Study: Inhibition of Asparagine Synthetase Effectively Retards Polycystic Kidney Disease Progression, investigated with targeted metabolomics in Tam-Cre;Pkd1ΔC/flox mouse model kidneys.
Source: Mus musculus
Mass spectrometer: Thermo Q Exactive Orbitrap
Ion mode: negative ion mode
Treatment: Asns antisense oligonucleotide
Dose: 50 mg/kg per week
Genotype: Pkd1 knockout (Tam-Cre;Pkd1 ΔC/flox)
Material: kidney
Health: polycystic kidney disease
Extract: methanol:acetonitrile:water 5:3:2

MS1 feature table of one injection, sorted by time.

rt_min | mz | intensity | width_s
0.56 | 321.991 | 5.3e5 | 2
0.56 | 252.018 | 4.9e5 | 2
0.56 | 184.986 | 4.8e5 | 2
0.56 | 438.966 | 4.8e5 | 2
0.56 | 306.066 | 4.7e5 | 2
0.56 | 348.815 | 4.6e5 | 1
0.56 | 101.024 | 4.5e5 | 5
0.56 | 444.870 | 4.3e5 | 2
0.56 | 216.909 | 4.1e5 | 2
0.56 | 293.943 | 4.0e5 | 2
0.56 | 207.015 | 3.9e5 | 2
0.56 | 310.954 | 3.7e5 | 2
0.56 | 240.018 | 3.6e5 | 2
0.56 | 87.009 | 3.6e5 | 2
0.56 | 536.934 | 3.5e5 | 1
0.56 | 205.072 | 3.2e5 | 2
0.56 | 424.049 | 3.2e5 | 2
0.56 | 240.896 | 2.8e5 | 2
0.56 | 443.872 | 2.7e5 | 2
0.56 | 210.008 | 2.6e5 | 2
0.56 | 97.960 | 2.5e5 | 2
0.56 | 353.899 | 2.5e5 | 2
0.56 | 275.088 | 2.4e5 | 2
0.56 | 254.034 | 2.4e5 | 2
0.56 | 350.810 | 2.4e5 | 1
0.56 | 206.961 | 2.3e5 | 2
0.56 | 124.007 | 2.3e5 | 2
0.56 | 98.964 | 2.3e5 | 2
0.56 | 157.014 | 2.2e5 | 4
0.56 | 349.812 | 2.1e5 | 1
0.56 | 261.073 | 2.1e5 | 2
0.56 | 348.001 | 1.7e5 | 2
0.56 | 236.023 | 1.6e5 | 3
0.56 | 226.019 | 1.6e5 | 3
0.56 | 271.057 | 1.5e5 | 4
0.56 | 310.969 | 1.5e5 | 2
0.56 | 67.342 | 1.5e5 | 2
0.56 | 667.065 | 1.4e5 | 2
0.56 | 186.041 | 1.3e5 | 3
0.56 | 259.840 | 1.3e5 | 2
0.56 | 206.943 | 1.3e5 | 2
0.56 | 343.067 | 1.3e5 | 2
0.56 | 195.927 | 1.3e5 | 2
0.56 | 241.894 | 1.3e5 | 2
0.56 | 310.531 | 1.2e5 | 2
0.56 | 663.015 | 1.1e5 | 1
0.56 | 331.126 | 1.1e5 | 2
0.56 | 166.975 | 1.1e5 | 2
0.56 | 405.994 | 1.0e5 | 2
0.56 | 380.961 | 9.9e4 | 2
0.56 | 295.061 | 9.8e4 | 2
0.56 | 386.095 | 9.7e4 | 2
0.56 | 336.481 | 9.6e4 | 1
0.56 | 170.046 | 9.2e4 | 3
0.56 | 289.948 | 8.9e4 | 2
0.56 | 216.051 | 8.7e4 | 2
0.56 | 272.000 | 8.6e4 | 2
0.56 | 281.933 | 8.2e4 | 3
0.56 | 67.905 | 8.1e4 | 2
0.56 | 446.867 | 8.0e4 | 1
0.56 | 168.911 | 8.0e4 | 2
0.56 | 229.535 | 7.9e4 | 1
0.56 | 130.999 | 7.9e4 | 3
0.56 | 593.852 | 7.5e4 | 2
0.56 | 154.999 | 7.4e4 | 3
0.56 | 213.002 | 7.2e4 | 3
0.56 | 249.935 | 7.1e4 | 1
0.56 | 296.938 | 7.1e4 | 2
0.56 | 194.013 | 7.0e4 | 2
0.56 | 272.089 | 6.9e4 | 3
0.56 | 221.030 | 6.8e4 | 2
0.56 | 296.045 | 6.7e4 | 2
0.56 | 427.018 | 6.3e4 | 2
0.56 | 227.023 | 6.2e4 | 2
0.56 | 457.975 | 6.0e4 | 2
0.56 | 234.044 | 5.9e4 | 2
0.57 | 138.971 | 6.8e5 | 2
0.57 | 115.004 | 6.8e5 | 2
0.57 | 142.051 | 6.2e5 | 2
0.57 | 174.041 | 4.4e5 | 3
0.57 | 332.031 | 3.9e5 | 2
0.57 | 187.025 | 3.5e5 | 3
0.57 | 188.020 | 3.3e5 | 2
0.57 | 202.072 | 3.0e5 | 4
0.57 | 130.051 | 2.8e5 | 2
0.57 | 449.024 | 2.8e5 | 2
0.57 | 189.495 | 2.8e5 | 2
0.57 | 168.981 | 2.8e5 | 2
0.57 | 467.091 | 2.7e5 | 2
0.57 | 329.051 | 2.5e5 | 3
0.57 | 704.042 | 2.3e5 | 1
0.57 | 190.036 | 2.2e5 | 2
0.57 | 439.964 | 2.2e5 | 2
0.57 | 190.018 | 1.9e5 | 5
0.57 | 202.036 | 1.8e5 | 2
0.57 | 282.953 | 1.8e5 | 2
0.57 | 218.067 | 1.7e5 | 5
0.57 | 243.062 | 1.6e5 | 2
0.57 | 358.571 | 1.6e5 | 2
0.57 | 250.039 | 1.4e5 | 2
0.57 | 268.050 | 1.4e5 | 2
0.57 | 282.020 | 1.3e5 | 2
0.57 | 379.996 | 1.3e5 | 1
0.57 | 259.057 | 1.3e5 | 2
0.57 | 238.039 | 1.3e5 | 2
0.57 | 244.997 | 1.2e5 | 3
0.57 | 330.944 | 1.1e5 | 1
0.57 | 280.961 | 1.1e5 | 1
0.57 | 270.977 | 1.0e5 | 2
0.57 | 176.917 | 1.0e5 | 2
0.57 | 139.004 | 1.0e5 | 2
0.57 | 193.027 | 9.8e4 | 3
0.57 | 124.052 | 9.8e4 | 5
0.57 | 86.033 | 9.4e4 | 2
0.57 | 554.136 | 9.3e4 | 3
0.57 | 149.009 | 9.2e4 | 2
0.57 | 257.078 | 9.0e4 | 2
0.57 | 268.997 | 8.8e4 | 2
0.57 | 284.008 | 8.4e4 | 1
0.57 | 234.062 | 8.0e4 | 3
0.57 | 369.876 | 7.9e4 | 2
0.57 | 221.067 | 7.1e4 | 1
0.57 | 807.079 | 6.4e4 | 1
0.57 | 373.100 | 6.1e4 | 1
0.57 | 523.990 | 2.5e5 | 2
0.57 | 248.023 | 2.0e5 | 3
0.57 | 442.017 | 1.6e5 | 2
0.57 | 200.056 | 1.5e5 | 3
0.57 | 213.007 | 1.1e5 | 2
0.57 | 403.012 | 1.1e5 | 1
0.57 | 222.008 | 7.7e4 | 2
0.57 | 588.075 | 7.1e4 | 2
0.57 | 604.070 | 7.1e4 | 2
0.57 | 231.062 | 6.8e4 | 1
0.57 | 304.079 | 6.6e4 | 2
0.57 | 197.885 | 6.4e4 | 2
0.57 | 280.935 | 6.4e4 | 2
0.57 | 221.971 | 2.0e5 | 2
0.57 | 187.061 | 1.8e5 | 3
0.57 | 225.027 | 1.7e5 | 3
0.57 | 373.078 | 1.4e5 | 2
0.57 | 232.083 | 1.1e5 | 2
0.57 | 156.030 | 1.1e5 | 3
0.57 | 122.025 | 7.8e4 | 2
0.57 | 328.067 | 6.7e4 | 2
0.57 | 219.051 | 5.9e4 | 2
0.58 | 558.064 | 6.3e5 | 2
0.58 | 74.025 | 4.5e5 | 5
0.58 | 268.974 | 4.2e5 | 2
0.58 | 348.087 | 4.1e5 | 2
0.58 | 73.030 | 3.9e5 | 3
0.58 | 220.976 | 3.3e5 | 2
0.58 | 455.050 | 2.6e5 | 2
0.58 | 229.047 | 1.8e5 | 3
0.58 | 248.971 | 1.8e5 | 2
0.58 | 196.895 | 1.5e5 | 2
0.58 | 418.953 | 1.0e5 | 1
0.58 | 270.932 | 1.0e5 | 1
0.58 | 66.010 | 9.2e4 | 4
0.58 | 393.993 | 3.8e5 | 1
0.58 | 482.102 | 3.5e5 | 2
0.58 | 243.028 | 3.1e5 | 2
0.58 | 231.087 | 2.9e5 | 3
0.58 | 344.916 | 2.8e5 | 2
0.58 | 293.019 | 2.0e5 | 2
0.58 | 289.033 | 1.9e5 | 2
0.58 | 420.996 | 1.1e5 | 2
0.58 | 346.912 | 9.6e4 | 1
0.58 | 291.003 | 9.5e4 | 2
0.58 | 303.943 | 7.3e4 | 2
0.59 | 284.912 | 3.6e5 | 2
0.59 | 300.049 | 3.3e5 | 3
0.59 | 422.061 | 2.9e5 | 1
0.59 | 401.109 | 2.5e5 | 2
0.59 | 283.914 | 2.2e5 | 1
0.59 | 264.055 | 2.1e5 | 1
0.59 | 395.064 | 1.8e5 | 2
0.59 | 343.020 | 1.4e5 | 1
0.59 | 204.034 | 9.8e4 | 3
0.59 | 178.905 | 9.6e4 | 1
0.59 | 158.082 | 6.0e4 | 3
0.59 | 282.916 | 5.2e5 | 2
0.59 | 289.115 | 4.6e5 | 2
0.59 | 381.013 | 4.0e5 | 2
0.59 | 189.077 | 3.4e5 | 3
0.59 | 244.976 | 3.3e5 | 2
0.59 | 248.060 | 1.5e5 | 2
0.59 | 234.972 | 1.3e5 | 2
0.59 | 286.909 | 1.2e5 | 2
0.59 | 154.015 | 1.1e5 | 3
0.59 | 455.060 | 1.1e5 | 1
0.59 | 262.003 | 9.7e4 | 2
0.59 | 167.035 | 9.1e4 | 1
0.59 | 246.098 | 7.2e4 | 2
0.59 | 185.046 | 5.8e4 | 1
0.60 | 176.056 | 7.2e5 | 2
0.60 | 268.983 | 3.9e5 | 2
0.60 | 322.045 | 2.9e5 | 2
0.60 | 382.101 | 2.5e5 | 2
0.60 | 367.065 | 2.4e5 | 2
